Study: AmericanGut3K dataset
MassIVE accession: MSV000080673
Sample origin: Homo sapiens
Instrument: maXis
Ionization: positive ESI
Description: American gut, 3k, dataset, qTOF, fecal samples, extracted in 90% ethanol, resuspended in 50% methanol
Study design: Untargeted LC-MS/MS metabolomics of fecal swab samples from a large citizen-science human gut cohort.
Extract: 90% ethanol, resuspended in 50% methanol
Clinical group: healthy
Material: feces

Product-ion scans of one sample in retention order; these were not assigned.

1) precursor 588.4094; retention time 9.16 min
ion 115.0748: 41
ion 117.0913: 100
ion 175.1384: 32
ion 193.1093: 31
ion 282.1910: 37
ion 536.5624: 43
ion 585.0852: 32
ion 585.8567: 32
ion 586.0390: 40
ion 586.3915: 46

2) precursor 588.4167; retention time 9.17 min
ion 87.0406: 22
ion 99.0804: 22
ion 117.0921: 35
ion 215.1540: 30
ion 267.1845: 22
ion 421.2346: 20
ion 525.3564: 20
ion 585.3765: 33
ion 586.0469: 100
ion 586.4088: 23

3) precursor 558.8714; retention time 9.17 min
ion 87.0460: 64
ion 124.0851: 42
ion 264.2643: 33
ion 481.9943: 32
ion 491.3138: 36
ion 519.3443: 32
ion 556.3726: 34
ion 556.4313: 32
ion 557.2780: 29
ion 558.8740: 100

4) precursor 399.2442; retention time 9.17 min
ion 101.0958: 15
ion 143.0119: 17
ion 193.1199: 11
ion 199.0719: 80
ion 200.0778: 12
ion 250.8899: 11
ion 252.0415: 11
ion 284.8122: 14
ion 299.1625: 100
ion 374.0121: 13

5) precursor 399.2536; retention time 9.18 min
ion 101.0970: 19
ion 169.0225: 8
ion 199.0407: 8
ion 199.0706: 39
ion 218.1970: 8
ion 299.1609: 100
ion 300.1585: 11
ion 342.1090: 7
ion 386.9655: 8
ion 399.2511: 89

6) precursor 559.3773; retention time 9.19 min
ion 87.0437: 11
ion 146.0849: 6
ion 152.0609: 10
ion 175.1026: 6
ion 202.9771: 7
ion 489.1360: 9
ion 515.3251: 10
ion 556.3750: 11
ion 557.4590: 12
ion 559.3771: 100

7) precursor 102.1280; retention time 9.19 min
ion 100.1089: 4
ion 102.1273: 100

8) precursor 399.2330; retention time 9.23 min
ion 98.9827: 15
ion 101.0941: 33
ion 143.0119: 11
ion 190.9005: 14
ion 199.0706: 74
ion 280.6925: 10
ion 299.1637: 100
ion 327.7223: 11
ion 377.2751: 10
ion 397.2955: 10

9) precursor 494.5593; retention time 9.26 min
ion 80.9492: 2
ion 98.9842: 10
ion 187.0338: 3
ion 267.1706: 4
ion 284.8141: 2
ion 291.2629: 2
ion 435.3705: 3
ion 453.3270: 2
ion 457.3498: 3
ion 494.5658: 100

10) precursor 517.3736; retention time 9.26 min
ion 98.9229: 5
ion 124.9384: 5
ion 180.1154: 5
ion 369.0235: 5
ion 458.8728: 5
ion 475.9381: 5
ion 514.3489: 8
ion 515.2795: 6
ion 515.3544: 100
ion 517.3740: 43

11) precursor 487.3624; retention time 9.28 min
ion 133.0923: 6
ion 145.0699: 6
ion 265.0381: 6
ion 309.1668: 7
ion 336.9643: 7
ion 342.2346: 5
ion 365.1120: 6
ion 477.7456: 5
ion 485.2533: 8
ion 487.3584: 100

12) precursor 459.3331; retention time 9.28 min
ion 85.1031: 11
ion 115.0626: 12
ion 115.0754: 16
ion 235.1587: 12
ion 255.2335: 15
ion 336.2739: 12
ion 411.2608: 11
ion 457.2816: 64
ion 457.3468: 100
ion 459.3340: 72

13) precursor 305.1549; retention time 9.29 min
ion 80.9488: 5
ion 136.9278: 3
ion 154.9375: 3
ion 164.9206: 3
ion 277.8751: 3
ion 282.8000: 3
ion 282.9173: 3
ion 295.0124: 3
ion 303.1384: 11
ion 305.1578: 100

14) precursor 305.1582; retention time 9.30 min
ion 80.9456: 4
ion 136.9287: 3
ion 192.0727: 3
ion 215.1296: 3
ion 240.9795: 3
ion 243.9189: 3
ion 261.9264: 4
ion 303.1416: 17
ion 303.1716: 5
ion 305.1557: 100

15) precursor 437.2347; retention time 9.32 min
ion 97.9847: 4
ion 98.9845: 100
ion 116.9980: 7
ion 140.9613: 5
ion 149.0218: 4
ion 267.1753: 10
ion 321.1420: 5
ion 435.2112: 22
ion 435.2583: 10
ion 437.2360: 68

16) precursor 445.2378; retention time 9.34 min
ion 80.9479: 7
ion 107.9625: 5
ion 183.2236: 5
ion 299.1328: 6
ion 342.2399: 5
ion 363.1573: 5
ion 399.2625: 20
ion 435.3390: 9
ion 443.3340: 64
ion 445.2422: 100

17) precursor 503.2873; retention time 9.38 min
ion 160.8048: 8
ion 187.1124: 6
ion 234.1224: 9
ion 365.1089: 6
ion 457.2756: 6
ion 458.2786: 12
ion 462.5314: 6
ion 501.3366: 19
ion 501.3734: 49
ion 503.2826: 100

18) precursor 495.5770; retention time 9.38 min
ion 80.9738: 7
ion 98.9821: 29
ion 157.9294: 8
ion 184.9708: 6
ion 426.9933: 7
ion 435.3757: 7
ion 460.2354: 7
ion 479.3703: 7
ion 493.2096: 8
ion 495.5726: 100

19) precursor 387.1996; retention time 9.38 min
ion 90.9751: 5
ion 233.9733: 6
ion 315.1724: 5
ion 340.7808: 6
ion 342.1910: 8
ion 357.2341: 5
ion 385.1111: 6
ion 385.2506: 23
ion 385.2913: 29
ion 387.1951: 100

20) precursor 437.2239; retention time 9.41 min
ion 98.9839: 100
ion 116.9946: 11
ion 321.1440: 11
ion 379.2118: 3
ion 435.2209: 17
ion 435.2898: 5

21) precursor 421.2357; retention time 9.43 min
ion 146.9809: 4
ion 190.9015: 1
ion 204.9279: 1
ion 221.0546: 2
ion 321.1405: 11
ion 328.8094: 1
ion 365.1020: 1
ion 399.3752: 1
ion 419.2780: 3
ion 421.2329: 100

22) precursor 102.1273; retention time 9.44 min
ion 90.5275: 8
ion 102.1274: 100

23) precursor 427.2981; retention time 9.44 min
ion 90.0895: 5
ion 107.9662: 6
ion 109.1012: 9
ion 152.1066: 4
ion 196.8481: 4
ion 202.0071: 4
ion 309.1995: 5
ion 361.0107: 5
ion 425.2763: 14
ion 427.3018: 100

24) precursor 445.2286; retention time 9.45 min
ion 107.9672: 13
ion 186.7890: 8
ion 213.1062: 9
ion 265.0834: 11
ion 299.1585: 15
ion 359.9583: 8
ion 399.2476: 9
ion 411.1752: 8
ion 421.2946: 8
ion 443.3337: 100

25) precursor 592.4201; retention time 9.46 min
ion 80.9454: 16
ion 117.0905: 16
ion 353.2511: 14
ion 574.7170: 15
ion 588.8895: 16
ion 589.4210: 100
ion 589.5416: 15
ion 590.3511: 24
ion 590.4212: 48
ion 592.4186: 41

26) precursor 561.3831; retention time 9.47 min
ion 80.9500: 8
ion 207.9513: 10
ion 282.2760: 15
ion 310.3115: 16
ion 327.3413: 10
ion 515.3219: 8
ion 558.6960: 7
ion 559.2344: 8
ion 559.3846: 100
ion 559.5109: 13

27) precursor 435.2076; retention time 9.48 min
ion 98.9840: 100
ion 116.9959: 16
ion 204.9633: 5
ion 221.0527: 4
ion 267.0480: 5
ion 267.1655: 6
ion 320.9135: 4
ion 321.1402: 11
ion 322.1562: 4
ion 387.0088: 4

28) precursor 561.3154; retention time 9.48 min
ion 176.0751: 10
ion 233.1788: 10
ion 282.2807: 33
ion 310.2729: 10
ion 310.3122: 30
ion 394.8475: 10
ion 515.3223: 15
ion 559.1388: 9
ion 559.3814: 100
ion 559.5148: 38

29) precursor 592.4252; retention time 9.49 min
ion 117.0911: 18
ion 309.3234: 19
ion 310.3077: 22
ion 423.1032: 13
ion 588.8805: 20
ion 589.4229: 100
ion 589.9266: 34
ion 590.4147: 44
ion 590.8589: 15
ion 592.4188: 30

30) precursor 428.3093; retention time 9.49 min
ion 80.9524: 97
ion 97.1014: 69
ion 123.9409: 82
ion 180.8948: 69
ion 204.8843: 74
ion 205.1216: 100
ion 213.0670: 77
ion 272.0078: 72
ion 311.2921: 77
ion 409.2540: 72

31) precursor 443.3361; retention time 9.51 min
ion 80.9519: 6
ion 87.0465: 6
ion 101.1005: 7
ion 299.1601: 6
ion 384.2382: 9
ion 399.2538: 7
ion 406.3484: 6
ion 427.3521: 6
ion 441.2776: 14
ion 443.3353: 100

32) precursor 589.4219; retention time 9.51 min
ion 226.8680: 10
ion 266.8583: 7
ion 421.2379: 8
ion 544.9294: 8
ion 586.0630: 16
ion 586.1008: 8
ion 587.3916: 10
ion 587.4205: 12
ion 587.5496: 80
ion 589.4236: 100

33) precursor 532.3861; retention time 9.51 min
ion 154.0588: 20
ion 227.2131: 20
ion 261.1031: 17
ion 289.1791: 19
ion 311.2894: 16
ion 351.1880: 18
ion 529.3541: 26
ion 530.3453: 20
ion 530.4036: 21
ion 532.3855: 100

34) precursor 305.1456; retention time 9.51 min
ion 91.0540: 34
ion 202.8953: 30
ion 203.0781: 37
ion 208.8425: 34
ion 212.2358: 29
ion 241.1483: 37
ion 253.0328: 33
ion 281.0741: 29
ion 303.0673: 30
ion 303.1393: 100

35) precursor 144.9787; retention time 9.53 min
ion 121.9668: 100
ion 131.9603: 16
ion 144.9808: 22

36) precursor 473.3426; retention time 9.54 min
ion 107.9625: 4
ion 137.0069: 5
ion 138.9118: 5
ion 180.8698: 5
ion 196.8678: 5
ion 245.0164: 5
ion 306.8250: 5
ion 470.9055: 6
ion 471.3285: 67
ion 473.3456: 100

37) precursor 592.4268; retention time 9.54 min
ion 310.3187: 44
ion 352.2350: 16
ion 479.3390: 17
ion 588.8883: 19
ion 589.3793: 40
ion 589.4301: 100
ion 589.5508: 18
ion 589.9081: 19
ion 590.4388: 46
ion 592.4305: 56

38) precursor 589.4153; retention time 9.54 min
ion 233.0684: 9
ion 283.2577: 9
ion 290.2829: 9
ion 307.2181: 9
ion 468.7845: 9
ion 487.3292: 9
ion 586.4083: 10
ion 587.4177: 9
ion 587.5489: 71
ion 589.4203: 100

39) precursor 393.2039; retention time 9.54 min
ion 126.0134: 55
ion 146.9818: 46
ion 174.9716: 49
ion 221.1481: 48
ion 227.1958: 52
ion 237.0293: 55
ion 349.3123: 48
ion 372.2780: 52
ion 391.1594: 68
ion 391.1893: 100

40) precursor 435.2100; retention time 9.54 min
ion 80.9484: 7
ion 98.9838: 100
ion 117.0386: 4
ion 159.0656: 4
ion 210.1099: 4
ion 321.1449: 16
ion 349.2333: 3
ion 425.7128: 4
ion 433.2850: 4
ion 435.2131: 14

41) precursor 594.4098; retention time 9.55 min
ion 87.0438: 7
ion 283.2619: 11
ion 310.3126: 20
ion 327.3317: 12
ion 449.7814: 7
ion 591.3339: 7
ion 591.4134: 17
ion 591.4900: 9
ion 592.4276: 100
ion 594.4062: 42

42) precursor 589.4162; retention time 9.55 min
ion 196.7971: 14
ion 343.1785: 10
ion 365.0437: 9
ion 421.0977: 9
ion 586.5079: 10
ion 587.3568: 19
ion 587.4214: 14
ion 587.4760: 15
ion 587.5549: 57
ion 589.4226: 100

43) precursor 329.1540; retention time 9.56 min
ion 86.1074: 9
ion 96.9228: 13
ion 208.0494: 10
ion 230.1351: 8
ion 265.2485: 12
ion 305.7381: 9
ion 307.9992: 11
ion 327.1285: 8
ion 327.2111: 21
ion 329.1580: 100

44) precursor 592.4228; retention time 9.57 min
ion 283.2661: 13
ion 311.3184: 10
ion 479.8280: 10
ion 589.3540: 21
ion 589.4203: 77
ion 589.5861: 12
ion 589.9205: 45
ion 590.3720: 21
ion 590.4327: 55
ion 592.4222: 100

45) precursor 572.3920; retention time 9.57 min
ion 96.9205: 20
ion 172.0961: 31
ion 251.0936: 19
ion 365.1071: 20
ion 397.1328: 21
ion 399.1667: 19
ion 569.3111: 100
ion 570.3178: 47
ion 570.4672: 22
ion 572.3882: 41

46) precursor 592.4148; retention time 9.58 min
ion 80.9468: 10
ion 239.1020: 13
ion 310.3099: 13
ion 311.2933: 21
ion 576.9627: 11
ion 589.4185: 100
ion 589.8865: 12
ion 589.9455: 28
ion 590.3453: 22
ion 590.4282: 15

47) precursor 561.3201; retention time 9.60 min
ion 166.0845: 6
ion 244.1173: 6
ion 297.9414: 7
ion 310.3112: 20
ion 355.2090: 6
ion 515.3320: 9
ion 516.3221: 6
ion 559.3813: 100
ion 559.5110: 23
ion 561.3275: 86

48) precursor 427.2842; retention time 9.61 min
ion 89.0586: 85
ion 133.1008: 77
ion 165.0922: 69
ion 313.2278: 77
ion 361.7776: 73
ion 365.0971: 79
ion 385.1950: 77
ion 393.7419: 100
ion 425.2678: 87
ion 425.3360: 75

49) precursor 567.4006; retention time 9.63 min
ion 200.1195: 18
ion 251.0806: 21
ion 281.2930: 17
ion 282.2802: 50
ion 310.3091: 86
ion 311.2979: 13
ion 337.2108: 13
ion 564.3885: 33
ion 565.5651: 58
ion 567.4015: 100

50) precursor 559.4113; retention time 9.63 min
ion 108.0865: 62
ion 158.9673: 49
ion 177.1165: 45
ion 304.8509: 52
ion 311.2990: 78
ion 392.8515: 63
ion 457.2906: 52
ion 515.3160: 100
ion 556.3586: 56
ion 557.4120: 81

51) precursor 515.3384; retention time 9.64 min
ion 256.2628: 50
ion 469.3040: 70
ion 496.3988: 52
ion 512.3792: 81
ion 512.4315: 39
ion 512.5107: 54
ion 512.8323: 45
ion 513.2320: 66
ion 513.3370: 54
ion 513.3787: 100

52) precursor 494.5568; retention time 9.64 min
ion 95.0827: 61
ion 184.0906: 82
ion 198.8913: 59
ion 207.0224: 52
ion 251.8640: 52
ion 256.9875: 70
ion 271.1848: 55
ion 329.1713: 100
ion 359.2670: 61
ion 492.3031: 64

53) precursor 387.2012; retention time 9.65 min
ion 191.9036: 3
ion 210.1255: 3
ion 325.9031: 4
ion 327.9431: 3
ion 341.1948: 19
ion 341.2840: 5
ion 371.2296: 4
ion 385.2550: 22
ion 385.2885: 21
ion 387.1983: 100

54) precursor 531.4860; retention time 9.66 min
ion 191.8982: 8
ion 230.2263: 9
ion 264.9143: 9
ion 277.1833: 9
ion 365.1067: 23
ion 513.3427: 11
ion 528.3042: 14
ion 529.3321: 12
ion 529.9099: 18
ion 531.4898: 100

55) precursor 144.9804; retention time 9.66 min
ion 98.0997: 3
ion 121.9656: 100
ion 131.9611: 12
ion 141.9682: 4
ion 144.9798: 23

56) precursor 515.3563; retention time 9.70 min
ion 189.0909: 11
ion 265.0411: 9
ion 283.2654: 14
ion 379.8447: 13
ion 482.3327: 9
ion 484.0299: 11
ion 512.5045: 15
ion 513.3423: 19
ion 513.4241: 13
ion 515.3546: 100

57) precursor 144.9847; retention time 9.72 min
ion 84.0437: 6
ion 86.0451: 4
ion 118.0974: 5
ion 121.9654: 100
ion 123.9640: 3
ion 131.9615: 11

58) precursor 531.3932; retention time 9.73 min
ion 192.9294: 12
ion 203.0565: 11
ion 287.1289: 15
ion 367.0910: 11
ion 408.3688: 12
ion 507.3659: 10
ion 528.3990: 13
ion 529.2563: 14
ion 529.3929: 12
ion 531.3873: 100

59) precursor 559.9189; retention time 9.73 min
ion 124.0875: 52
ion 271.0311: 42
ion 388.9196: 42
ion 441.2413: 47
ion 457.2803: 47
ion 503.8472: 47
ion 515.3276: 100
ion 515.4474: 41
ion 557.3719: 56
ion 559.9194: 65

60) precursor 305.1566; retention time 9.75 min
ion 90.9764: 3
ion 138.9059: 3
ion 139.1108: 3
ion 212.2441: 7
ion 240.9688: 3
ion 293.2591: 3
ion 303.1043: 3
ion 303.1324: 3
ion 303.1663: 4
ion 305.1569: 100

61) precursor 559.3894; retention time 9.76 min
ion 218.8849: 5
ion 283.2396: 5
ion 302.9342: 5
ion 312.2862: 5
ion 516.3382: 7
ion 532.3429: 6
ion 556.3358: 5
ion 557.3610: 6
ion 557.4816: 6
ion 559.3859: 100

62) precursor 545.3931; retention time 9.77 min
ion 196.0865: 9
ion 199.1378: 9
ion 251.0788: 12
ion 357.1057: 8
ion 365.1087: 12
ion 378.0894: 8
ion 424.9558: 10
ion 479.3221: 20
ion 543.3736: 20
ion 545.3990: 100

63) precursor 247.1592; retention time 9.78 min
ion 80.9470: 7
ion 107.0633: 5
ion 124.0863: 100
ion 125.0904: 10
ion 149.0930: 17
ion 149.9315: 5
ion 165.0977: 4
ion 206.1387: 6
ion 218.8681: 5

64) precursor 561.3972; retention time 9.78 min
ion 172.1584: 5
ion 237.2024: 6
ion 277.7086: 5
ion 310.3162: 9
ion 373.1415: 6
ion 515.3154: 6
ion 559.0659: 6
ion 559.3785: 66
ion 559.5194: 24
ion 561.3945: 100

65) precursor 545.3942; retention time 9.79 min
ion 80.9484: 12
ion 87.0426: 7
ion 174.0743: 8
ion 211.0404: 10
ion 310.1853: 7
ion 312.3000: 14
ion 372.1753: 8
ion 431.9083: 8
ion 509.4584: 8
ion 545.3989: 100

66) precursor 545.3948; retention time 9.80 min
ion 121.1018: 6
ion 152.0592: 6
ion 163.0044: 7
ion 311.3016: 6
ion 321.1254: 7
ion 371.1811: 6
ion 479.3221: 12
ion 543.3400: 7
ion 543.3825: 7
ion 545.3928: 100

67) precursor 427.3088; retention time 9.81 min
ion 80.9489: 95
ion 190.9059: 87
ion 199.0232: 95
ion 244.0622: 83
ion 267.1080: 100
ion 288.8112: 80
ion 311.2711: 100
ion 338.2572: 75
ion 343.1229: 90
ion 361.1950: 87

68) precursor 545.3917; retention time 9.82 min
ion 116.0680: 5
ion 151.9560: 5
ion 184.9679: 6
ion 336.7058: 5
ion 452.8505: 5
ion 479.3177: 7
ion 493.9797: 5
ion 542.3705: 6
ion 543.3917: 8
ion 545.3975: 100

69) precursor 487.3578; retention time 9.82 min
ion 87.0549: 17
ion 101.0588: 9
ion 160.9621: 9
ion 192.9496: 10
ion 368.9907: 9
ion 369.3605: 9
ion 372.2586: 9
ion 485.2639: 10
ion 485.3345: 10
ion 487.3559: 100

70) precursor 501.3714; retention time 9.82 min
ion 80.9500: 14
ion 87.0434: 14
ion 285.1740: 9
ion 436.2238: 9
ion 457.2708: 14
ion 463.3969: 16
ion 498.2303: 15
ion 499.3546: 12
ion 499.4064: 11
ion 501.3751: 100

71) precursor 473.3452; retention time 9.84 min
ion 98.9841: 8
ion 101.0701: 5
ion 124.0876: 5
ion 304.8888: 5
ion 343.1299: 5
ion 391.3216: 6
ion 436.3641: 5
ion 456.3463: 5
ion 471.3291: 77
ion 473.3464: 100

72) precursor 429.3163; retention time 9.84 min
ion 90.9778: 20
ion 176.0326: 8
ion 181.0517: 6
ion 220.9509: 7
ion 261.0701: 6
ion 380.7762: 8
ion 398.1053: 8
ion 427.3009: 100
ion 427.8012: 7
ion 429.3214: 97

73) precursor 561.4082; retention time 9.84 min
ion 93.9110: 8
ion 183.0647: 7
ion 310.3146: 6
ion 515.3139: 12
ion 516.3245: 8
ion 517.3353: 6
ion 559.2985: 8
ion 559.3765: 100
ion 559.5148: 38
ion 559.8769: 8

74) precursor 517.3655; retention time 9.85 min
ion 124.9384: 7
ion 144.0785: 5
ion 174.0735: 5
ion 233.0661: 5
ion 254.8866: 6
ion 261.1244: 6
ion 286.9907: 5
ion 514.8284: 5
ion 515.3572: 71
ion 517.3717: 100

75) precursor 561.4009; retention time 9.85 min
ion 128.9762: 5
ion 158.9675: 4
ion 342.8164: 6
ion 457.2834: 6
ion 515.3318: 10
ion 535.9913: 4
ion 559.2903: 6
ion 559.3828: 61
ion 559.5214: 19
ion 561.3967: 100

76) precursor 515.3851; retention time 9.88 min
ion 82.9438: 64
ion 118.1215: 57
ion 233.0678: 69
ion 469.3156: 100
ion 471.7404: 66
ion 481.2323: 89
ion 512.3204: 59
ion 512.5037: 94
ion 513.3405: 93
ion 513.4089: 86

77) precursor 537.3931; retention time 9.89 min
ion 82.9463: 17
ion 144.0693: 17
ion 282.2767: 34
ion 311.2963: 18
ion 369.0831: 15
ion 479.3222: 26
ion 534.3600: 15
ion 535.1260: 12
ion 535.3104: 18
ion 537.3985: 100

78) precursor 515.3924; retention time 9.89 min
ion 107.9688: 61
ion 213.1466: 46
ion 237.1075: 53
ion 260.9452: 47
ion 299.7213: 54
ion 385.3509: 47
ion 471.3633: 73
ion 471.9898: 50
ion 512.5212: 51
ion 513.3196: 100

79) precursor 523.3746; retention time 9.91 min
ion 187.0605: 11
ion 264.1821: 14
ion 264.2674: 24
ion 426.1932: 11
ion 479.2018: 14
ion 479.3222: 16
ion 480.3513: 12
ion 497.2362: 12
ion 521.3547: 15
ion 523.3759: 100

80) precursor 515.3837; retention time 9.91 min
ion 107.9676: 73
ion 263.1899: 49
ion 283.2630: 64
ion 305.2473: 48
ion 311.2962: 77
ion 456.9837: 48
ion 472.8645: 61
ion 512.5037: 100
ion 513.2946: 58
ion 513.3753: 52

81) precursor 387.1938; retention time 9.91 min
ion 99.0825: 8
ion 111.0797: 9
ion 211.2073: 9
ion 216.9210: 8
ion 342.1921: 11
ion 371.2221: 12
ion 385.2119: 13
ion 385.2559: 36
ion 385.2940: 27
ion 387.1978: 100

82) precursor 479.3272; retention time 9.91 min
ion 98.9828: 27
ion 147.0368: 9
ion 181.9962: 11
ion 305.2375: 9
ion 321.1322: 9
ion 356.3146: 9
ion 476.3289: 16
ion 477.2845: 17
ion 477.3342: 11
ion 479.3261: 100

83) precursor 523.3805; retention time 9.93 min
ion 226.9585: 26
ion 282.0928: 26
ion 302.9685: 24
ion 311.2994: 22
ion 479.3291: 67
ion 497.2237: 22
ion 520.6027: 21
ion 520.8550: 27
ion 521.3005: 26
ion 523.3759: 100

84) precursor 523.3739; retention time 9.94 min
ion 124.0885: 28
ion 190.9035: 24
ion 271.2914: 22
ion 278.1760: 20
ion 315.2003: 20
ion 358.9706: 24
ion 480.3269: 42
ion 501.8389: 20
ion 521.2099: 21
ion 523.3782: 100

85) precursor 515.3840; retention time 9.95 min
ion 123.9429: 10
ion 131.0616: 10
ion 283.2608: 12
ion 305.7484: 10
ion 311.2946: 12
ion 378.9601: 11
ion 513.2693: 13
ion 513.3234: 12
ion 513.3673: 10
ion 515.3887: 100

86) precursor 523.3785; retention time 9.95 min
ion 106.9542: 41
ion 174.0776: 57
ion 181.0376: 62
ion 207.0500: 41
ion 216.9214: 40
ion 276.1979: 54
ion 379.0745: 41
ion 479.3227: 100
ion 521.2621: 43
ion 521.6166: 42

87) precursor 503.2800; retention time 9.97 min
ion 149.0778: 6
ion 227.1754: 7
ion 411.2816: 6
ion 457.2763: 22
ion 473.1084: 7
ion 500.3708: 7
ion 501.2205: 6
ion 501.3317: 18
ion 501.3726: 47
ion 503.2857: 100

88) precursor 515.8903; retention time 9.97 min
ion 198.8603: 35
ion 216.9252: 30
ion 278.6920: 31
ion 335.1446: 29
ion 378.9407: 29
ion 396.0862: 32
ion 437.0866: 37
ion 437.2279: 36
ion 491.2640: 28
ion 515.8926: 100

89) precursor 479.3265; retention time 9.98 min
ion 98.9851: 17
ion 203.0529: 6
ion 240.8945: 5
ion 244.8815: 5
ion 275.0427: 5
ion 350.9655: 5
ion 362.1826: 5
ion 458.5227: 5
ion 465.3203: 5
ion 479.3245: 100

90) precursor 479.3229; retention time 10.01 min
ion 80.9481: 16
ion 98.9859: 9
ion 185.1631: 8
ion 196.1432: 7
ion 260.8773: 7
ion 311.1368: 11
ion 442.1336: 7
ion 459.2894: 9
ion 477.2859: 10
ion 479.3233: 100

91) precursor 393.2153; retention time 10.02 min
ion 80.9459: 27
ion 100.9177: 29
ion 123.1148: 29
ion 153.0489: 36
ion 194.0213: 28
ion 223.8769: 26
ion 230.2173: 30
ion 360.7944: 46
ion 391.1525: 27
ion 391.2076: 100

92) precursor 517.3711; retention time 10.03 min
ion 154.9425: 6
ion 166.0886: 7
ion 174.0619: 8
ion 217.0964: 7
ion 272.9355: 5
ion 311.2976: 7
ion 457.1111: 6
ion 479.3248: 13
ion 515.3540: 75
ion 517.3676: 100

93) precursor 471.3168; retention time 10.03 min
ion 107.9676: 55
ion 189.0495: 55
ion 242.2747: 70
ion 329.2717: 70
ion 432.9246: 68
ion 438.1654: 62
ion 447.8469: 68
ion 468.2232: 70
ion 468.8140: 55
ion 469.3213: 100

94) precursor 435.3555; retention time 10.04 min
ion 89.0573: 8
ion 98.9827: 100
ion 146.9832: 7
ion 196.8613: 6
ion 239.7643: 6
ion 267.1713: 8
ion 321.1411: 22
ion 365.1101: 6
ion 433.2477: 7
ion 433.3026: 6

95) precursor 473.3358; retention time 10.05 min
ion 76.0771: 8
ion 80.9479: 16
ion 90.0662: 7
ion 215.1321: 7
ion 261.1286: 7
ion 316.9655: 8
ion 343.0415: 8
ion 358.8610: 8
ion 471.0695: 8
ion 471.3287: 100

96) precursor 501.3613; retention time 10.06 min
ion 101.0722: 47
ion 131.0641: 48
ion 203.1277: 69
ion 251.0732: 58
ion 273.0410: 44
ion 274.8170: 41
ion 359.7309: 41
ion 365.1035: 75
ion 499.3245: 58
ion 499.3581: 100

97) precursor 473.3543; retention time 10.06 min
ion 98.9212: 6
ion 148.9323: 5
ion 189.0502: 5
ion 218.9184: 5
ion 359.8219: 6
ion 426.1457: 5
ion 432.9680: 5
ion 470.3664: 7
ion 471.2766: 6
ion 471.3296: 100

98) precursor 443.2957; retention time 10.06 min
ion 90.9761: 32
ion 158.9630: 15
ion 165.9203: 18
ion 208.9538: 14
ion 341.1957: 12
ion 376.9983: 13
ion 399.2383: 27
ion 410.0305: 13
ion 441.3328: 19
ion 443.2957: 100

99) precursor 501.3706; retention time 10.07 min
ion 80.9481: 10
ion 101.0713: 7
ion 144.0788: 8
ion 146.9861: 7
ion 360.8665: 8
ion 457.3371: 9
ion 458.3535: 8
ion 499.2590: 10
ion 499.3524: 18
ion 501.3705: 100

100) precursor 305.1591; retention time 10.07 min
ion 80.9471: 4
ion 91.0563: 5
ion 106.9555: 5
ion 125.0638: 3
ion 146.0592: 5
ion 219.1071: 3
ion 303.0847: 3
ion 303.1270: 7
ion 303.1831: 3
ion 305.1565: 100
